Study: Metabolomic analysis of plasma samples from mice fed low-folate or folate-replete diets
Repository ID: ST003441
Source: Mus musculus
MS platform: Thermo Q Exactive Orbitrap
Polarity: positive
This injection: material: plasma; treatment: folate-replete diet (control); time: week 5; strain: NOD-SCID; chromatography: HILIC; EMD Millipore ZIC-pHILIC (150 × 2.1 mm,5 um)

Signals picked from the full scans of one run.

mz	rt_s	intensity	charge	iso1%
86.060	716	2.1e5	-	-
735.642	716	2.0e5	-	-
759.299	716	1.5e5	-	-
193.095	716	1.3e5	-	-
703.572	716	1.3e5	-	-
218.150	717	2.8e5	-	-
309.165	719	1.7e5	-	-
673.229	720	3.7e5	-	-
798.841	720	2.2e5	-	-
396.915	720	1.5e5	-	-
822.275	721	2.0e5	-	-
819.515	721	1.8e5	-	-
157.170	722	3.6e5	-	-
799.263	722	2.0e5	-	-
128.954	723	5.2e5	-	-
307.083	723	3.2e5	-	-
445.165	723	1.1e5	-	-
147.113	725	6.3e5	-	-
157.083	725	2.6e5	-	-
236.073	725	2.3e5	-	-
635.141	725	1.9e5	-	-
810.598	726	3.3e5	1	47
235.080	726	3.2e5	-	-
619.165	726	2.2e5	-	-
129.102	726	2.1e5	-	-
735.778	729	2.7e5	-	-
144.927	729	1.4e5	-	-
166.098	731	2.7e5	-	-
776.595	732	2.6e5	-	-
405.199	732	2.1e5	-	-
121.966	732	1.8e5	-	-
175.144	733	3.1e5	-	-
822.907	733	1.9e5	-	-
776.149	733	1.7e5	-	-
126.103	734	2.1e5	-	-
782.568	734	1.8e5	-	-
290.269	735	1.4e5	-	-
164.921	737	5.4e5	-	-
761.586	737	2.7e5	-	-
789.618	737	1.5e5	-	-
168.069	738	2.6e5	-	-
354.026	738	2.1e5	-	-
212.109	738	1.8e5	-	-
193.134	738	1.5e5	-	-
212.103	739	3.9e5	-	-
755.501	739	2.4e5	-	-
313.175	739	1.5e5	-	-
115.095	739	1.0e5	-	-
744.629	740	3.1e5	-	-
813.683	740	2.6e5	-	-
708.325	740	2.0e5	-	-
158.154	740	1.8e5	-	-
797.065	740	1.6e5	-	-
811.602	740	1.4e5	-	-
239.139	741	4.9e5	-	-
212.085	741	4.4e5	-	-
383.217	741	3.5e5	-	-
137.983	741	3.0e5	-	-
213.094	741	2.7e5	-	-
212.013	741	1.8e5	-	-
176.962	741	1.8e5	-	-
812.611	741	1.7e5	-	-
103.955	741	1.6e5	-	-
674.230	741	1.1e5	-	-
262.888	742	6.0e5	-	-
212.087	742	4.8e5	-	-
212.106	742	3.8e5	-	-
220.916	742	2.6e5	-	-
703.573	742	2.4e5	-	-
135.097	742	2.1e5	-	-
290.072	742	2.1e5	-	-
278.861	742	1.9e5	-	-
130.159	742	1.2e5	-	-
215.094	744	2.0e5	-	-
135.107	744	1.6e5	-	-
814.686	744	1.3e5	-	-
368.049	744	1.1e5	-	-
901.592	745	3.1e5	-	-
279.159	745	2.9e5	-	-
420.318	745	2.4e5	-	-
212.177	745	1.7e5	-	-
365.207	746	2.0e5	-	-
257.149	746	1.4e5	-	-
184.073	746	1.3e5	-	-
144.066	746	1.1e5	-	-
210.061	747	2.0e5	-	-
755.524	747	1.6e5	-	-
172.116	747	1.5e5	-	-
846.921	747	1.4e5	-	-
205.086	747	1.3e5	-	-
755.631	748	2.6e5	-	-
230.990	748	2.2e5	-	-
189.113	748	1.6e5	-	-
152.047	750	2.3e5	-	-
782.566	750	1.8e5	-	-
135.106	750	1.5e5	-	-
236.998	751	4.5e5	-	-
256.030	751	2.4e5	-	-
297.057	751	1.7e5	-	-
165.088	751	1.6e5	-	-
125.090	751	1.3e5	-	-
822.337	752	1.7e5	-	-
803.351	752	1.6e5	-	-
150.027	753	1.6e5	-	-
402.226	753	1.5e5	-	-
781.762	754	2.0e5	-	-
798.784	754	1.8e5	-	-
111.055	754	1.2e5	-	-
123.055	754	1.0e5	-	-
165.114	755	2.4e5	-	-
109.101	755	1.6e5	-	-
107.070	755	1.5e5	-	-
171.138	755	1.2e5	-	-
70.065	757	2.6e5	-	-
781.711	757	1.8e5	-	-
163.133	757	1.5e5	-	-
241.155	757	1.4e5	-	-
155.079	757	1.1e5	-	-
344.185	759	1.3e5	-	-
813.683	759	1.2e5	-	-
744.727	760	1.5e5	-	-
189.135	761	4.3e5	-	-
853.493	761	1.9e5	-	-
248.170	764	2.8e5	-	-
744.632	764	2.6e5	-	-
202.180	764	2.0e5	-	-
137.071	767	4.9e5	-	-
168.138	767	1.8e5	-	-
128.071	767	1.0e5	-	-
781.712	769	2.1e5	-	-
135.096	769	2.0e5	-	-
755.552	769	1.3e5	-	-
220.925	769	1.2e5	-	-
212.014	769	9.8e4	-	-
207.124	769	8.9e4	-	-
822.906	772	1.9e5	-	-
142.948	772	1.3e5	-	-
743.692	772	1.1e5	-	-
212.109	772	9.1e4	-	-
235.080	773	2.4e5	-	-
853.493	773	1.4e5	-	-
261.121	773	1.0e5	-	-
144.927	775	1.8e5	-	-
750.200	775	1.2e5	-	-
266.966	775	1.2e5	-	-
135.143	775	9.9e4	-	-
157.083	776	2.1e5	-	-
372.216	776	1.0e5	-	-
853.557	777	1.8e5	-	-
164.930	777	1.2e5	-	-
144.102	777	7.8e4	-	-
164.067	778	9.4e4	-	-
252.049	778	7.1e4	-	-
236.073	779	1.6e5	-	-
173.117	779	7.7e4	-	-
135.107	781	1.9e5	-	-
135.097	781	1.7e5	-	-
405.199	781	1.7e5	-	-
189.149	781	1.4e5	-	-
74.096	781	7.9e4	-	-
212.087	782	1.8e5	-	-
193.095	782	1.3e5	-	-
322.910	783	8.3e4	-	-
142.086	783	7.6e4	-	-
207.124	783	7.6e4	-	-
653.606	783	6.6e4	-	-
186.944	783	6.2e4	-	-
274.932	784	8.2e4	-	-
447.346	784	6.9e4	-	-
130.050	784	6.0e4	-	-
396.915	785	1.7e5	-	-
391.960	785	1.4e5	-	-
910.258	785	9.1e4	-	-
318.938	785	7.0e4	-	-
206.140	785	6.8e4	-	-
153.132	785	6.6e4	-	-
199.169	787	1.2e5	-	-
150.121	787	8.7e4	-	-
277.199	787	8.3e4	-	-
218.936	787	6.7e4	-	-
400.887	788	1.1e5	-	-
190.050	788	7.3e4	-	-
251.000	788	6.7e4	-	-
744.585	789	1.6e5	-	-
304.899	789	1.3e5	-	-
135.060	789	1.1e5	-	-
803.288	789	1.0e5	-	-
813.683	789	8.8e4	-	-
781.761	789	8.5e4	-	-
249.185	789	8.1e4	-	-
420.332	789	7.3e4	-	-
278.903	792	1.1e5	-	-
822.907	793	1.2e5	-	-
434.334	793	7.6e4	-	-
213.160	793	5.7e4	-	-
963.802	795	1.1e5	-	-
135.096	796	1.6e5	-	-
744.824	796	6.8e4	-	-
781.913	796	6.0e4	-	-
96.957	798	5.9e4	-	-
